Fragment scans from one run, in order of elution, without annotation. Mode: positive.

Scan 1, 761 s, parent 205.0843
(128.9432,100)
(112.0454,100)
(120.0788,77)
(205.0810,67)
(163.1093,24)
(171.0957,12)
(116.1017,10)
(128.8769,6)
(112.1052,6)

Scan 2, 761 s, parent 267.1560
(267.1552,100)
(153.0509,28)
(227.0584,23)
(109.0733,14)
(162.0313,14)
(179.1030,11)
(210.0537,11)
(68.0486,10)
(226.1553,7)
(204.9035,6)
(237.1045,6)
(222.9099,6)
(237.1337,6)
(111.0788,5)
(185.0440,5)
(209.1113,5)
(249.1384,5)
(189.1044,5)
(167.0380,4)
(209.0449,4)
(97.9405,4)
(225.9380,3)
(153.0849,2)
(255.0098,2)
(177.9848,2)
(223.7990,2)
(155.1274,2)
(227.1424,1)
(224.1322,1)
(222.1548,1)
(109.1048,1)
(179.1381,1)
(153.1181,1)
(162.0878,1)
(111.9761,1)
(209.0829,1)

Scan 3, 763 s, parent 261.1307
(261.1326,100)
(84.9592,48)
(68.0565,46)
(109.0634,33)
(200.2020,33)
(212.8659,8)
(202.0987,8)
(195.0623,7)
(159.0419,7)
(109.1418,6)
(157.1015,6)
(129.0532,6)
(84.9989,4)
(251.0931,4)
(68.0972,2)
(212.9012,2)
(132.9149,1)

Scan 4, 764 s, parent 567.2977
(567.2973,100)
(323.1353,8)
(222.1089,4)
(478.0651,4)
(383.9088,4)
(440.9680,3)
(123.0766,3)
(483.0678,3)
(398.8965,3)
(327.1762,3)
(90.9764,3)
(453.1365,3)
(549.4156,2)
(343.0570,2)
(507.2690,2)
(346.8621,2)
(525.2539,2)
(290.9881,2)
(508.2757,2)
(496.0771,2)
(394.9997,1)
(330.1852,1)
(560.2969,1)
(475.9795,1)
(427.6984,1)
(421.3324,1)
(495.5591,1)
(343.0945,1)

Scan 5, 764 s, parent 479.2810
(479.2801,100)
(393.1807,5)
(398.1895,4)
(418.9877,4)
(254.1006,3)
(298.8421,3)
(318.9532,2)
(284.8082,2)
(391.2087,2)
(265.0507,2)
(463.2610,2)
(395.9688,2)
(405.1456,2)
(99.0079,1)
(434.0035,1)
(417.2285,1)
(327.1041,1)
(442.7740,1)
(293.0980,1)
(333.8198,1)
(477.7269,1)
(326.2237,1)
(242.7923,1)
(398.2423,1)

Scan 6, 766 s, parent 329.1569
(329.1558,100)
(196.1045,42)
(209.1980,32)
(81.0687,31)
(255.1562,31)
(128.0698,29)
(191.0303,28)
(239.0881,21)
(259.1475,21)
(286.1348,20)
(198.0833,18)
(80.0221,18)
(217.0697,14)
(136.0619,13)
(99.0799,13)
(283.7084,11)
(181.9503,8)
(257.1305,7)
(213.2008,5)
(286.1708,4)
(198.1118,3)
(196.1560,3)
(128.1003,3)
(78.0033,2)
(255.2261,2)

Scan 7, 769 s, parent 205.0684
(136.8807,100)
(191.0715,97)
(146.0566,89)
(136.9234,22)
(65.9473,13)
(191.1175,13)
(146.0892,12)
(191.1318,7)
(146.1145,5)

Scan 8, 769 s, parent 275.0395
(136.9303,100)
(259.1320,60)
(118.0738,59)
(222.0111,34)
(197.0162,34)
(147.0789,24)
(203.1511,21)
(258.1585,20)
(275.0355,20)
(144.1835,19)
(185.1324,19)
(91.9845,19)
(201.8155,17)
(257.8068,12)
(251.3096,9)
(195.0578,7)
(190.2010,7)
(260.7743,6)
(136.9935,3)

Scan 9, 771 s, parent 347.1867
(82.9460,100)
(318.1274,95)
(80.9459,78)
(81.0732,74)
(94.0645,69)
(270.1876,62)
(285.0964,60)
(83.0836,53)
(228.8025,44)
(136.0578,43)
(103.0114,35)
(264.8250,26)
(294.1996,25)
(180.1705,25)
(291.1034,24)
(292.6805,19)
(68.0985,17)
(80.9695,12)
(206.2619,8)
(81.1089,6)
(250.2634,6)
(80.9896,6)

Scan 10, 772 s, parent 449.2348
(449.2346,100)
(145.0507,13)
(377.2118,12)
(151.0485,10)
(414.7012,10)
(360.1569,8)
(324.2170,7)
(247.0798,7)
(316.8671,7)
(224.9792,6)
(370.1762,6)
(185.0372,6)
(359.0316,4)
(116.9165,4)
(393.2802,4)
(372.8748,4)
(324.7572,4)
(377.2474,3)
(362.2094,3)
(447.4227,3)
(391.2265,3)
(365.1819,3)
(335.1335,2)
(381.2921,2)
(175.8206,2)
(163.1160,2)
(89.0582,2)
(145.1026,1)
(159.2040,1)
(410.1397,1)

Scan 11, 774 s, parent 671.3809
(671.3802,100)
(460.8067,11)
(596.6479,8)
(544.8300,7)
(534.9794,6)
(656.0754,5)
(557.0236,4)
(541.0153,4)
(655.3458,4)
(292.0907,3)
(574.2502,3)
(641.6953,3)
(626.7390,2)
(654.9717,2)
(536.6782,2)
(588.8987,2)
(618.7795,2)
(609.4909,2)
(640.2400,2)
(589.4398,1)
(546.8890,1)
(480.4234,1)
(668.4764,1)
(530.3935,1)
(659.2481,1)
(122.1145,1)
(601.8278,1)
(639.3633,1)

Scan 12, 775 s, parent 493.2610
(493.2628,100)
(250.1496,12)
(446.7934,8)
(477.2241,6)
(421.2411,6)
(299.1965,6)
(246.0692,6)
(464.2531,5)
(288.9204,5)
(462.2072,5)
(80.9478,4)
(404.0645,4)
(475.1456,4)
(389.0015,4)
(243.1317,2)
(433.8168,1)
(250.1973,1)
(379.4191,1)
(203.0926,1)
(446.9998,1)
(250.2374,1)
(434.1769,1)
(446.8455,1)
(421.3260,1)

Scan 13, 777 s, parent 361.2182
(361.2184,100)
(76.0377,19)
(84.0879,14)
(277.0923,14)
(111.0436,13)
(212.1043,11)
(72.9970,10)
(149.1097,10)
(204.9780,9)
(106.0640,8)
(305.1521,7)
(233.0641,6)
(242.0142,6)
(305.1859,5)
(91.0705,5)
(194.1159,5)
(90.9758,4)
(277.3165,3)
(91.9732,3)
(304.1231,2)
(330.3020,2)
(272.8791,2)
(106.0840,2)
(328.8842,1)
(312.0416,1)
(329.1563,1)
(232.8350,1)
(76.0668,1)
(111.0728,1)
(215.1934,1)
(151.0585,1)

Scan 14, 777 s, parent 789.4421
(789.4441,100)
(784.7769,11)
(758.8892,9)
(777.9719,9)
(635.6943,8)
(726.7452,5)
(737.1384,5)
(741.7972,5)
(638.6418,4)
(644.7298,3)
(700.7178,3)
(91.0728,3)
(631.9839,3)
(60.0426,3)
(669.5830,2)
(710.7217,2)
(249.1051,2)
(675.6566,2)
(552.7545,2)
(758.9423,2)
(206.8877,2)
(735.6302,2)
(653.3790,2)
(722.9670,2)
(487.0800,2)
(263.2192,1)
(701.2885,1)
(650.2462,1)
(422.8781,1)
(289.3553,1)
(486.4585,1)
(653.7604,1)
(744.6306,1)
(163.0789,1)
(743.6345,1)
(758.9880,1)

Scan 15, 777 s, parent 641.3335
(641.3324,100)
(604.7175,13)
(346.7652,12)
(469.3615,8)
(526.9611,7)
(597.0608,6)
(552.7281,6)
(341.2352,6)
(413.8045,6)
(625.6801,5)
(526.7115,5)
(556.6742,4)
(623.9194,4)
(576.0687,4)
(507.8455,3)
(556.9904,3)
(297.8687,3)
(509.9545,2)
(373.6903,2)
(554.4243,2)
(611.7690,2)
(582.3242,2)
(608.4529,2)
(633.7947,1)
(301.8341,1)
(344.8957,1)
(313.0676,1)
(586.9507,1)
(554.3680,1)
(224.9669,1)
(489.8863,1)
(298.2004,1)

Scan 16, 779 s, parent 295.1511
(237.0771,100)
(295.1511,85)
(99.0442,71)
(181.0841,68)
(251.1264,62)
(178.0239,56)
(90.9773,46)
(140.1044,42)
(161.0553,41)
(109.0640,39)
(195.0999,36)
(132.9877,24)
(167.9596,22)
(137.0907,21)
(140.9827,21)
(279.1574,20)
(76.0166,20)
(219.1025,17)
(149.9750,15)
(223.0916,15)
(137.0590,13)
(127.0310,13)
(133.0322,11)
(237.1223,8)
(110.8531,7)
(213.0185,6)
(175.2267,5)
(161.1156,5)
(140.1420,5)

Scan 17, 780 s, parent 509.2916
(509.2907,100)
(316.8930,8)
(449.1901,8)
(116.0703,8)
(211.0330,7)
(343.7003,7)
(373.7960,6)
(421.2005,5)
(492.2621,4)
(174.9351,3)
(463.0453,3)
(396.7486,3)
(437.1312,3)
(445.7929,3)
(451.8171,3)
(337.1261,3)
(493.2821,2)
(491.2139,2)
(316.9992,2)
(366.7997,2)
(464.7578,2)
(410.8656,2)
(437.3435,2)
(507.2241,2)
(266.8747,2)
(338.1306,1)
(116.0950,1)
(315.3940,1)
(251.1683,1)
(221.0401,1)
(343.7549,1)

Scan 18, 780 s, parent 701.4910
(701.4913,100)
(683.6186,10)
(515.0872,5)
(80.9486,5)
(682.7217,5)
(146.1142,5)
(554.3169,5)
(587.6849,4)
(290.1240,4)
(639.5948,4)
(694.7335,3)
(686.8981,2)
(683.1110,2)
(588.7305,2)
(490.0269,2)
(686.4203,2)
(228.7580,2)
(515.1292,1)
(594.5356,1)
(698.3700,1)
(538.7534,1)
(216.2700,1)
(355.3364,1)
(683.6918,1)
(354.9424,1)
(684.8898,1)
(536.5474,1)
(454.8232,1)
(475.7986,1)
(604.5847,1)

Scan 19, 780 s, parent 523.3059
(523.3068,100)
(423.1873,7)
(491.2685,7)
(437.8173,6)
(87.0441,6)
(86.9740,5)
(403.9928,4)
(410.7764,4)
(240.9375,4)
(507.2625,4)
(133.0821,3)
(312.0198,3)
(228.8189,3)
(374.9731,3)
(520.6004,3)
(480.3968,2)
(402.2189,2)
(321.1485,2)
(489.0699,2)
(332.2769,2)
(389.0619,2)
(376.9609,2)
(260.0004,2)
(489.7245,1)
(493.4658,1)
(493.2636,1)
(331.8466,1)
(341.2926,1)
(378.7214,1)
(86.9901,1)
(111.0265,1)
(319.8235,1)

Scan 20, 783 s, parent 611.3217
(611.3240,100)
(279.8959,6)
(428.8333,5)
(80.9461,4)
(474.8557,4)
(536.0860,3)
(388.8373,3)
(545.7262,3)
(553.0878,3)
(338.1204,2)
(525.9597,2)
(550.3033,2)
(427.6507,2)
(469.0902,2)
(554.7929,2)
(532.9691,1)
(497.7181,1)
(273.7830,1)
(279.9547,1)
(434.6770,1)
(120.8329,1)
(297.0706,1)
(361.0185,1)
(588.3003,1)
(578.5104,1)
(508.5949,1)

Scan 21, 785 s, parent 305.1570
(305.1558,100)
(163.8412,11)
(181.0874,10)
(260.1318,9)
(289.1355,9)
(203.0935,8)
(90.9778,7)
(261.1438,6)
(217.0816,6)
(203.8654,5)
(247.8385,5)
(210.0502,4)
(265.1890,3)
(289.1004,2)
(248.8853,2)
(204.8856,1)
(261.1856,1)
(289.7662,1)
(210.0732,1)
(140.1338,1)
(203.9084,1)

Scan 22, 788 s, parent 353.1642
(123.0411,100)
(295.1621,89)
(142.1565,86)
(183.0258,72)
(305.1389,52)
(244.0199,51)
(111.0410,46)
(241.1430,43)
(182.0802,43)
(324.2045,39)
(135.0537,38)
(197.1137,37)
(279.1013,35)
(298.1278,33)
(255.0778,30)
(223.1003,30)
(89.0562,25)
(177.0863,21)
(242.8166,21)
(266.1729,20)
(153.0558,17)
(321.1164,16)
(260.2985,15)
(351.0405,15)
(281.3448,11)
(275.7082,11)
(274.9289,11)
(335.1765,9)
(260.9456,9)
(205.8035,8)
(295.2387,6)

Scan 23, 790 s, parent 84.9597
(81.5726,100)
(68.6673,21)

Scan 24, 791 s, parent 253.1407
(238.0988,100)
(83.0488,89)
(84.9610,79)
(110.0687,54)
(159.1151,54)
(193.0401,46)
(139.0218,43)
(96.0783,39)
(126.0641,35)
(140.9139,25)
(167.1059,24)
(65.8936,17)
(219.7682,13)
(196.8789,8)
(219.7876,7)
(84.9892,7)
(238.1646,6)
(83.0922,5)
(123.0779,5)
(85.0095,4)
(238.2009,4)
(122.8394,4)
(213.1043,3)
(207.8802,3)
(122.9976,3)
(248.1668,3)
(126.0978,2)

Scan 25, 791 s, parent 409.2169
(409.2142,100)
(90.9757,21)
(354.8810,17)
(309.2008,16)
(95.0260,16)
(355.2710,13)
(391.2093,13)
(301.7923,12)
(211.0645,12)
(149.0575,11)
(393.2106,11)
(320.1227,10)
(209.0726,10)
(365.1292,10)
(225.1041,9)
(189.9277,8)
(379.1707,7)
(343.0764,7)
(337.2313,6)
(242.2128,5)
(303.1882,5)
(347.2508,5)
(232.8694,4)
(253.7609,4)
(236.8498,4)
(181.0430,4)
(347.4193,3)
(394.1914,2)
(392.2836,2)
(275.2001,2)
(261.2922,2)

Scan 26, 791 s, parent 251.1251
(84.9589,100)
(149.1331,83)
(81.0685,74)
(123.0780,57)
(211.0657,47)
(127.0362,47)
(195.1022,44)
(177.8742,43)
(121.1016,32)
(171.9003,32)
(105.8470,18)
(184.9303,17)
(235.9249,13)
(211.9942,12)
(84.9969,8)
(65.0618,7)
(162.8737,7)
(220.1040,6)
(81.0997,6)
(211.1130,5)
(229.8418,5)
(235.8336,4)
(149.1846,4)
(85.0244,3)
(179.9821,3)
(139.0445,3)
(234.1483,2)

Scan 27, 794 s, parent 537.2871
(537.2879,100)
(109.0732,23)
(90.9777,20)
(248.0315,17)
(293.0443,17)
(312.1070,15)
(283.1486,12)
(351.0768,12)
(319.0397,12)
(478.3521,11)
(341.0169,10)
(334.8460,10)
(465.2638,9)
(479.2573,8)
(410.3380,8)
(124.0436,8)
(362.7790,7)
(96.0532,7)
(423.0967,7)
(383.4027,6)
(389.3777,6)
(344.8561,5)
(422.9783,5)
(435.0035,4)
(472.7744,4)
(492.8167,4)
(424.8388,4)
(403.1899,3)
(395.7522,3)

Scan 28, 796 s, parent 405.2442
(405.2448,100)
(89.0601,23)
(209.9344,7)
(122.1074,5)
(183.0273,5)
(254.1049,5)
(158.9094,5)
(251.0856,4)
(137.0586,4)
(289.8129,4)
(226.2103,3)
(82.9444,3)
(257.1313,3)
(305.2164,2)
(348.1840,2)
(308.3287,1)
(363.8976,1)
(96.0126,1)
(140.1593,1)

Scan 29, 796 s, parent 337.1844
(249.1418,100)
(84.9101,45)
(223.0898,43)
(121.0605,39)
(163.0732,33)
(207.0597,33)
(89.0581,31)
(234.0643,30)
(222.1272,30)
(277.1089,30)
(262.9296,29)
(221.9574,29)
(265.1351,26)
(113.0723,25)
(233.1669,23)
(202.9784,22)
(321.1631,21)
(235.1272,21)
(331.0208,21)
(80.9460,20)
(266.2890,19)
(84.9573,17)
(277.0865,16)
(145.0989,14)
(234.8569,13)
(263.7896,11)
(221.0752,11)
(195.1889,8)
(222.2820,7)
(234.0918,7)
(333.7442,6)

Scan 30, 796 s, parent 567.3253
(567.3285,100)
(196.0681,14)
(339.0064,10)
(507.9551,10)
(198.1069,9)
(451.2755,8)
(471.8742,7)
(80.9489,6)
(158.9586,5)
(395.2007,4)
(414.1304,4)
(464.8751,4)
(493.6958,4)
(242.1367,4)
(133.0839,4)
(178.1276,3)
(504.9713,3)
(442.1606,3)
(515.7263,3)
(565.5226,3)
(478.0919,2)
(160.9800,2)
(263.1322,2)
(395.8714,2)
(283.1599,2)
(283.8205,2)
(453.0515,2)
(453.2293,2)

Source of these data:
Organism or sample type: Homo sapiens
Instrument: 6540 Q-TOF LC/MS
Preparation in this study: Intracellular metabolites extracted with cold acetonitrile/water and methanol:ACN:water; HSS T3 C18 reversed-phase UPLC, Agilent 6540 Q-TOF, positive mode, data-dependent MS/MS.
Treatment: anti-CD3/CD28 antibodies
Time: 16 h
Material: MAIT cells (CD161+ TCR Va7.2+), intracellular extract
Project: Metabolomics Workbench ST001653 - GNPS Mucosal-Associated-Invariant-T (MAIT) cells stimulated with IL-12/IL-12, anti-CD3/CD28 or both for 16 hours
